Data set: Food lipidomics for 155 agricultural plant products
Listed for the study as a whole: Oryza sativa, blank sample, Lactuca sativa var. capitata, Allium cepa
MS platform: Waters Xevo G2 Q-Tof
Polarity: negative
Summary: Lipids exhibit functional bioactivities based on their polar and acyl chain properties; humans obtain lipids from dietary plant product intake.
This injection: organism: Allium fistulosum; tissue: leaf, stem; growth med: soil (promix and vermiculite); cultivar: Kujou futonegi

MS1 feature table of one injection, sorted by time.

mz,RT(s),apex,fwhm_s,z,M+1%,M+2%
1471.9550,443,2.1e2,2,-,-,-
148.0502,443,2.9e2,3,-,-,-
952.5221,443,2.4e2,3,-,-,-
159.9773,444,4.4e2,1,-,-,-
146.9621,444,3.0e2,2,-,-,-
870.6311,444,2.7e2,4,-,-,-
673.4848,444,3.9e2,1,-,-,-
691.4373,444,3.5e2,5,-,-,-
1446.9508,444,2.9e2,3,-,-,-
669.4571,444,6.4e2,3,-,-,-
201.9500,444,3.3e2,2,-,-,-
1545.8871,444,2.2e2,1,-,-,-
136.0511,444,2.4e2,3,-,-,-
106.0436,444,2.1e2,2,-,-,-
144.8799,445,5.4e2,4,-,-,-
219.8448,445,6.6e2,4,-,-,-
937.5315,445,4.7e2,7,1,82,-
1449.9881,445,7.7e2,2,-,-,-
142.8814,445,3.4e2,2,-,-,-
631.6027,446,6.8e2,4,-,-,-
1469.9407,446,3.7e2,1,-,-,-
110.0389,446,2.2e2,2,-,-,-
195.8125,446,7.2e2,5,-,-,-
697.4756,446,2.9e2,2,-,-,-
223.8391,446,2.3e2,2,-,-,-
123.0590,446,2.3e2,2,-,-,-
142.8845,446,3.4e2,1,-,-,-
829.5611,446,2.4e2,2,-,-,-
952.5263,446,2.1e2,2,-,-,-
124.0481,446,1.9e2,2,-,-,-
148.0522,447,3.1e2,2,-,-,-
672.4801,447,7.9e2,2,-,-,-
698.4816,447,6.2e2,3,-,-,-
559.5467,447,2.0e2,2,-,-,-
1448.9572,448,5.3e2,2,-,-,-
691.4323,448,3.8e2,4,-,-,-
670.4541,448,3.5e2,4,-,-,-
1102.8886,448,2.4e2,2,-,-,-
182.8391,448,2.1e2,2,-,-,-
137.0376,448,4.8e2,2,-,-,-
322.7154,448,3.6e2,4,-,-,-
643.5600,448,3.4e2,2,-,-,-
1065.8314,448,3.2e2,1,-,-,-
187.9415,448,2.6e2,2,-,-,-
160.8431,448,2.3e2,2,-,-,-
627.5778,448,6.9e2,2,1,37,-
698.4934,448,2.5e2,4,-,-,-
219.8438,449,5.3e2,3,-,-,-
107.0257,449,2.0e2,1,-,-,-
1446.9567,449,3.4e2,1,-,-,-
1064.8564,449,2.8e2,2,-,-,-
769.4365,450,2.4e2,5,-,-,-
755.4356,450,2.7e2,2,-,-,-
113.0019,450,2.0e2,1,-,-,-
142.8837,450,2.9e2,2,-,-,-
122.0362,450,2.2e2,2,-,-,-
990.8201,450,3.6e2,4,-,-,-
697.4834,450,3.1e2,2,-,-,-
937.5396,451,5.5e2,2,1,89,-
322.7184,451,3.9e2,5,-,-,-
221.8416,451,5.0e2,5,-,-,-
670.4503,451,4.1e2,3,-,-,-
933.7345,451,6.9e2,2,-,-,-
134.0387,451,3.4e2,1,-,-,-
187.9419,451,3.1e2,2,-,-,-
627.5732,452,2.4e2,2,-,-,-
672.4764,452,3.6e2,3,-,-,-
1451.9904,452,2.1e2,1,-,-,-
219.8485,453,4.2e2,3,-,-,-
110.0347,453,2.3e2,2,-,-,-
536.4421,453,2.8e2,2,-,-,-
204.9346,453,2.1e2,1,-,-,-
197.8081,453,7.2e2,3,-,-,-
871.6216,453,4.1e2,1,-,-,-
110.0394,453,4.0e2,3,-,-,-
953.5190,453,3.1e2,2,-,-,-
187.9407,453,2.0e2,1,-,-,-
945.7706,454,7.3e2,4,-,-,-
933.7366,454,5.7e2,1,1,77,-
695.5920,454,2.7e2,3,-,-,-
976.8203,454,8.0e2,4,-,-,-
696.4818,454,4.5e2,3,-,-,-
693.4527,454,7.6e2,3,-,-,-
870.6331,454,6.8e2,2,-,-,-
691.4332,454,4.9e2,3,-,-,-
1011.7976,454,4.2e2,2,-,-,-
124.0589,454,2.0e2,3,-,-,-
951.4961,454,5.5e2,1,-,-,-
938.5417,454,5.3e2,2,-,-,-
320.7162,454,3.8e2,3,-,-,-
153.8688,454,2.6e2,3,-,-,-
826.5570,454,2.0e2,3,-,-,-
974.8043,455,7.2e2,4,-,-,-
723.9760,455,4.9e2,3,-,-,-
219.8459,455,4.3e2,2,-,-,-
136.0508,455,2.8e2,3,-,-,-
1095.8581,455,2.4e2,2,1,60,-
1021.8360,455,6.4e2,2,-,-,-
199.8045,455,4.8e2,4,-,-,-
322.7163,455,3.3e2,2,-,-,-
694.4494,455,3.0e2,2,-,-,-
160.8436,455,2.8e2,2,-,-,-
1012.7935,455,2.7e2,4,-,-,-
144.8786,455,2.6e2,3,-,-,-
697.4889,455,4.5e2,6,-,-,-
724.4891,455,4.3e2,4,-,-,-
871.6383,455,2.0e2,1,-,-,-
937.5312,456,5.7e2,5,-,-,-
751.6928,456,5.2e2,2,-,-,-
127.0526,456,3.1e2,3,-,-,-
536.4353,456,2.9e2,3,-,-,-
1022.8283,456,4.9e2,3,-,-,-
1021.8109,456,4.5e2,3,-,-,-
1447.9686,456,7.9e2,4,1,110,-
672.4709,456,4.7e2,8,-,-,-
670.4641,456,4.2e2,2,-,-,-
750.7021,456,3.6e2,2,-,-,-
1446.9642,456,2.6e2,5,-,-,-
142.8836,457,4.2e2,5,-,-,-
670.4533,457,4.1e2,6,-,-,-
144.8833,457,3.5e2,3,-,-,-
977.8248,458,7.4e2,4,-,-,-
802.5659,458,2.6e2,2,-,-,-
199.8074,458,5.7e2,2,-,-,-
696.4684,458,5.6e2,5,-,-,-
1450.9661,458,4.0e2,2,-,-,-
124.0551,458,4.0e2,3,-,-,-
1013.7952,458,3.7e2,2,-,-,-
1021.8230,458,3.1e2,3,-,-,-
951.5289,458,2.9e2,3,-,-,-
1011.8000,458,2.3e2,2,-,-,-
221.8401,458,4.5e2,2,-,-,-
162.8391,458,2.6e2,5,-,-,-
952.5066,459,5.4e2,1,-,-,-
201.9557,459,2.8e2,1,-,-,-
974.7874,459,3.6e2,2,-,-,-
723.9889,459,2.1e2,2,-,-,-
127.0457,459,3.6e2,2,-,-,-
195.8093,460,7.2e2,5,-,-,-
142.8829,460,3.9e2,5,-,-,-
691.4353,460,3.5e2,2,-,-,-
693.4497,460,4.2e2,3,-,-,-
1448.9694,460,4.1e2,3,-,-,-
320.7186,460,3.8e2,3,-,-,-
827.5729,460,3.5e2,2,-,-,-
255.8214,460,3.6e2,5,-,-,-
1116.9111,461,4.7e2,2,-,-,-
698.4898,461,2.3e2,2,-,-,-
160.8409,461,2.2e2,4,-,-,-
746.5979,461,2.8e2,3,-,-,-
671.4608,461,8.2e2,2,-,-,-
673.4789,461,5.4e2,5,-,-,-
1116.8965,461,4.8e2,4,-,-,-
187.9416,461,2.3e2,2,-,-,-
123.0539,461,2.1e2,1,-,-,-
231.9279,461,2.0e2,3,-,-,-
970.7822,461,4.6e2,5,-,-,-
116.9253,461,1.9e2,2,-,-,-
219.8477,462,7.3e2,2,-,-,-
974.8082,462,3.2e2,3,-,-,-
1449.9521,462,2.8e2,2,-,-,-
960.7626,462,2.6e2,2,-,-,-
976.8039,462,3.4e2,3,-,-,-
162.8419,462,2.1e2,2,-,-,-
802.5497,462,3.2e2,2,-,-,-
162.8358,462,2.7e2,2,-,-,-
962.7408,462,2.0e2,2,-,-,-
957.7898,462,3.3e2,2,-,-,-
106.0368,462,2.6e2,2,-,-,-
322.7135,463,2.5e2,3,-,-,-
971.7927,463,2.1e2,4,-,-,-
969.7790,463,7.6e2,5,-,-,-
144.8836,463,3.4e2,2,-,-,-
1448.9437,464,3.0e2,3,-,-,-
187.9376,464,2.0e2,2,-,-,-
148.0527,464,2.4e2,5,-,-,-
696.4708,464,4.2e2,3,-,-,-
144.8804,464,3.8e2,3,-,-,-
106.0406,464,2.2e2,1,-,-,-
937.5328,465,3.4e2,4,-,-,-
320.7132,465,6.0e2,2,-,-,-
693.4454,465,5.6e2,2,-,-,-
146.8738,465,2.6e2,1,-,-,-
951.5083,465,5.9e2,2,1,30,-
947.7556,465,3.4e2,3,-,-,-
948.7395,465,2.7e2,1,-,-,-
562.5694,465,5.3e2,1,1,37,-
673.4851,465,3.2e2,3,-,-,-
159.9746,466,2.2e2,1,-,-,-
862.6846,466,6.5e2,3,1,51,-
697.4731,466,3.9e2,10,-,-,-
1022.8198,466,3.3e2,6,-,-,-
146.9678,466,3.7e2,1,-,-,-
194.0822,466,2.0e2,2,-,-,-
1011.8045,466,4.3e2,5,-,-,-
101.9343,466,2.6e2,5,-,-,-
1445.9485,467,3.0e2,6,-,-,-
142.8842,467,2.4e2,3,-,-,-
1021.8282,467,5.1e2,3,-,-,-
672.4756,467,4.5e2,3,-,-,-
142.8805,467,3.8e2,4,-,-,-
1450.9937,467,3.1e2,3,-,-,-
124.0533,467,2.9e2,3,-,-,-
1023.8231,467,4.0e2,3,-,-,-
134.0354,467,2.6e2,5,-,-,-
130.0422,467,2.4e2,3,-,-,-
199.8052,467,7.6e2,3,-,-,-
219.8444,467,5.3e2,7,-,-,-
137.0078,467,3.8e2,3,-,-,-
187.9409,467,2.3e2,5,-,-,-
224.8971,469,3.0e2,2,-,-,-
320.7163,469,4.7e2,4,-,-,-
752.7138,469,3.6e2,5,-,-,-
698.4901,469,3.3e2,2,1,58,-
257.8182,469,2.7e2,4,-,-,-
127.0514,469,2.2e2,3,-,-,-
747.6064,470,5.6e2,5,-,-,-
938.5416,470,3.1e2,4,-,-,-
691.6687,472,2.0e2,3,-,-,-
318.7241,472,2.0e2,7,-,-,-
1449.9639,472,3.8e2,4,-,-,-
937.5387,473,6.2e2,4,-,-,-
159.9744,473,2.5e2,3,-,-,-
693.4503,474,4.5e2,3,-,-,-
190.8545,474,2.2e2,3,-,-,-
127.0549,474,3.9e2,2,-,-,-
1118.9008,474,3.9e2,4,-,-,-
219.8480,474,5.0e2,1,-,-,-
485.2816,474,3.4e2,1,-,-,-
673.4736,474,2.5e2,3,-,-,-
110.0393,474,2.1e2,2,-,-,-
587.5816,475,5.4e2,5,-,-,-
696.4791,475,3.9e2,1,-,-,-
694.4518,475,3.8e2,1,-,-,-
939.5323,475,2.3e2,1,-,-,-
137.0081,476,4.9e2,2,-,-,-
122.0340,476,4.2e2,2,-,-,-
146.9635,476,3.0e2,3,-,-,-
1447.9724,476,2.2e2,2,-,-,-
162.8388,476,3.7e2,2,-,-,-
144.8819,477,3.8e2,13,-,-,-
199.8037,477,5.4e2,2,-,-,-
670.4497,477,3.3e2,4,-,-,-
142.8841,477,2.7e2,2,-,-,-
187.9373,477,2.4e2,3,-,-,-
123.0598,478,4.6e2,2,-,-,-
988.7925,478,3.3e2,3,-,-,-
219.9492,478,2.2e2,2,-,-,-
672.4759,478,4.1e2,2,-,-,-
221.8447,478,3.9e2,2,-,-,-
1449.9736,478,2.7e2,2,-,-,-
989.7805,478,2.9e2,5,-,-,-
938.5185,478,2.9e2,1,-,-,-
951.5116,478,2.4e2,1,-,-,-
136.0525,479,3.0e2,1,-,-,-
180.8587,479,2.2e2,1,-,-,-
106.0409,479,3.7e2,2,-,-,-
197.8099,479,7.7e2,4,-,-,-
988.7791,479,3.5e2,3,-,-,-
1447.9503,479,2.5e2,2,-,-,-
615.4963,479,2.0e2,4,-,-,-
148.0537,480,3.1e2,3,-,-,-
160.8418,480,2.1e2,1,-,-,-
142.8798,480,7.1e2,2,-,-,-
964.7573,480,3.2e2,2,-,-,-
769.4310,480,3.1e2,2,-,-,-
137.0320,480,2.5e2,2,-,-,-
219.8429,480,4.4e2,2,-,-,-
322.7113,480,2.3e2,3,-,-,-
938.5431,481,3.0e2,2,-,-,-
870.6268,481,2.2e2,3,-,-,-
134.0388,481,4.8e2,1,-,-,-
199.8063,481,4.5e2,2,-,-,-
261.8939,482,2.7e2,2,-,-,-
255.8228,482,1.9e2,4,-,-,-
669.4398,482,6.8e2,2,-,-,-
673.4718,482,2.4e2,2,-,-,-
187.9450,482,2.4e2,5,-,-,-
322.7113,482,2.3e2,3,-,-,-
697.4607,482,4.2e2,2,-,-,-
136.0522,482,3.1e2,2,-,-,-
939.5297,483,2.0e2,1,-,-,-
670.4469,483,2.9e2,2,-,-,-
144.8812,483,5.0e2,3,-,-,-
159.9735,483,2.5e2,1,-,-,-
142.8835,483,3.5e2,3,-,-,-
197.8056,484,5.2e2,3,-,-,-
257.8191,484,2.7e2,4,-,-,-
672.4702,484,3.8e2,2,-,-,-
756.4391,484,2.6e2,2,-,-,-
219.8505,484,4.2e2,5,-,-,-
673.4773,484,2.8e2,2,-,-,-
101.9334,484,2.0e2,10,-,-,-
195.8137,485,4.3e2,3,-,-,-
971.7971,485,3.4e2,2,-,-,-
670.4667,485,2.7e2,2,-,-,-
144.9252,485,2.0e2,2,-,-,-
159.9783,485,2.5e2,2,-,-,-
937.5499,486,3.0e2,3,-,-,-
221.8438,486,4.3e2,7,-,-,-
134.0340,486,2.8e2,3,-,-,-
322.7177,486,5.7e2,4,-,-,-
694.4384,487,3.8e2,2,-,-,-
187.9438,487,3.0e2,1,-,-,-
136.0516,487,3.7e2,1,-,-,-
127.0518,487,2.2e2,5,-,-,-
670.4516,488,3.8e2,3,-,-,-
144.8804,488,3.7e2,2,-,-,-
952.5246,488,2.7e2,4,-,-,-
199.8042,488,3.3e2,2,-,-,-
1003.8554,488,3.2e2,3,-,-,-
257.8230,488,2.2e2,1,-,-,-
219.8456,489,4.2e2,2,-,-,-
142.8808,489,3.0e2,3,-,-,-
693.4639,489,5.2e2,3,-,-,-
951.5269,489,2.4e2,2,-,-,-
124.0497,489,2.2e2,3,-,-,-
187.9394,489,1.9e2,3,-,-,-
696.4638,489,5.9e2,1,-,-,-
320.7203,490,4.4e2,3,-,-,-
691.4382,490,3.5e2,5,-,-,-
101.9344,490,2.6e2,3,-,-,-
697.4851,490,3.7e2,4,-,-,-
201.9574,490,2.3e2,2,-,-,-
106.0421,490,5.4e2,2,-,-,-
937.5324,490,4.5e2,4,-,-,-
261.8940,490,3.7e2,2,-,-,-
107.0229,490,2.7e2,2,-,-,-
693.4478,491,8.0e2,2,-,-,-
219.8449,491,6.5e2,3,-,-,-
937.5142,491,5.7e2,2,-,-,-
322.7119,491,3.1e2,3,-,-,-
162.8376,491,3.7e2,1,-,-,-
802.5740,491,2.2e2,2,-,-,-
669.4443,491,7.6e2,1,-,-,-
430.6274,491,2.9e2,2,-,-,-
180.8382,492,7.6e2,3,-,-,-
669.4573,492,7.6e2,3,-,-,-
195.8088,492,5.6e2,5,-,-,-
257.8202,492,4.5e2,2,-,-,-
691.4445,492,3.5e2,2,-,-,-
485.2856,492,2.8e2,2,-,-,-
199.8098,493,7.5e2,2,-,-,-
187.9439,493,2.6e2,2,-,-,-
729.4319,493,2.1e2,2,-,-,-
116.9292,493,2.1e2,2,-,-,-
160.8433,493,2.7e2,2,-,-,-
698.4811,493,2.0e2,3,-,-,-
219.8488,493,6.0e2,5,-,-,-
670.4530,493,3.5e2,2,-,-,-
320.7195,493,2.7e2,3,-,-,-
697.4735,493,2.3e2,4,-,-,-
789.4144,493,2.3e2,3,-,-,-
124.0525,493,2.2e2,3,-,-,-
322.7152,494,3.8e2,4,-,-,-
136.0542,494,2.7e2,2,-,-,-
952.5107,494,2.1e2,4,-,-,-
699.4900,494,2.0e2,2,-,-,-
197.8071,494,6.8e2,6,-,-,-
590.5888,494,7.6e2,2,-,-,-
199.8001,495,6.6e2,2,-,-,-
120.0564,495,4.3e2,2,-,-,-
219.8449,495,5.6e2,4,-,-,-
142.8818,495,3.7e2,6,-,-,-
691.4334,495,3.4e2,4,-,-,-
692.4452,495,2.8e2,3,-,-,-
134.0369,495,2.9e2,3,-,-,-
223.8374,495,2.5e2,3,-,-,-
138.0203,495,1.9e2,1,-,-,-
669.4489,496,7.8e2,12,-,-,-
697.4836,496,4.1e2,4,-,-,-
123.0547,496,3.1e2,1,-,-,-
148.0520,496,2.5e2,2,-,-,-
101.9353,496,3.5e2,3,-,-,-
106.0430,496,3.3e2,1,-,-,-
780.7439,496,4.3e2,2,-,-,-
322.7235,496,2.3e2,3,-,-,-
324.7123,496,5.9e2,3,-,-,-
157.9289,496,2.4e2,2,-,-,-
134.0355,497,5.9e2,2,-,-,-
221.8446,497,4.5e2,6,-,-,-
938.5458,497,4.1e2,3,-,-,-
320.7146,497,3.8e2,3,-,-,-
789.3908,497,2.8e2,2,-,-,-
157.9332,497,2.4e2,4,-,-,-
696.4773,498,4.3e2,3,-,-,-
102.9342,498,3.7e2,1,-,-,-
162.8428,498,2.2e2,2,-,-,-
142.8877,498,2.1e2,3,-,-,-
195.8098,498,7.2e2,3,-,-,-
693.4449,498,5.4e2,3,-,-,-
255.8220,498,2.9e2,3,-,-,-
159.9749,498,2.9e2,3,-,-,-
695.4700,498,8.2e2,2,-,-,-
180.8423,499,8.3e2,12,-,-,-
136.0519,499,2.7e2,2,-,-,-
187.9420,499,2.7e2,2,-,-,-
106.0400,499,2.3e2,3,-,-,-
139.0087,499,3.7e2,2,-,-,-
322.7099,499,2.9e2,3,-,-,-
